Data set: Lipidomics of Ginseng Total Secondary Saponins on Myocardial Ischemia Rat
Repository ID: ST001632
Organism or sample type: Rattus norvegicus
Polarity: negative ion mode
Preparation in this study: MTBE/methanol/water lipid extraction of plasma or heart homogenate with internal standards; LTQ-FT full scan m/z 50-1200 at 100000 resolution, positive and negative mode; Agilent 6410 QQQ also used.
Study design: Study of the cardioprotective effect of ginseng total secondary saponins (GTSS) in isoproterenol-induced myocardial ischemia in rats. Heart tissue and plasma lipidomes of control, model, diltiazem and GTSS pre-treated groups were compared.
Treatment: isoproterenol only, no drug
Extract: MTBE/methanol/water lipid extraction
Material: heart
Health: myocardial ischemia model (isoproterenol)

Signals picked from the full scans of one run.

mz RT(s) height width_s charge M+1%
504.267 517 2.1e3 5 - -
1017.594 517 1.6e3 5 - -
735.294 518 1.0e4 7 - -
967.664 518 3.8e3 25 - -
803.283 518 3.3e3 7 - -
1066.622 519 8.8e3 5 1 48
466.286 519 5.4e3 7 - -
949.670 519 3.1e3 27 1 59
620.354 520 9.0e3 8 - -
567.270 520 5.9e3 7 - -
933.595 520 5.2e3 5 1 50
966.585 520 2.8e3 3 - -
917.572 520 2.6e3 7 - -
627.408 520 2.1e3 8 - -
602.268 521 5.7e3 7 - -
904.574 521 4.8e3 19 1 43
716.473 521 3.5e3 34 - -
540.331 521 2.8e3 16 - -
792.493 521 2.6e3 23 - -
991.601 522 9.3e3 5 1 61
714.476 522 8.0e3 55 - -
572.297 522 7.3e3 7 - -
1013.582 522 4.8e3 3 - -
485.283 522 3.9e3 5 - -
736.480 522 2.4e3 13 - -
524.277 522 2.1e3 5 - -
828.569 522 2.0e3 20 - -
426.789 522 1.3e3 13 - -
614.268 523 1.3e4 8 1 31
642.377 523 5.3e3 7 - -
742.499 523 4.1e3 13 - -
750.243 523 2.9e3 8 - -
409.272 523 2.8e3 5 - -
918.494 523 2.7e3 22 - -
1053.618 523 2.3e3 8 - -
599.375 523 1.3e3 9 - -
682.256 525 6.6e3 5 1 32
791.490 525 5.5e3 14 - -
1071.588 525 5.0e3 8 - -
934.580 525 3.7e3 4 - -
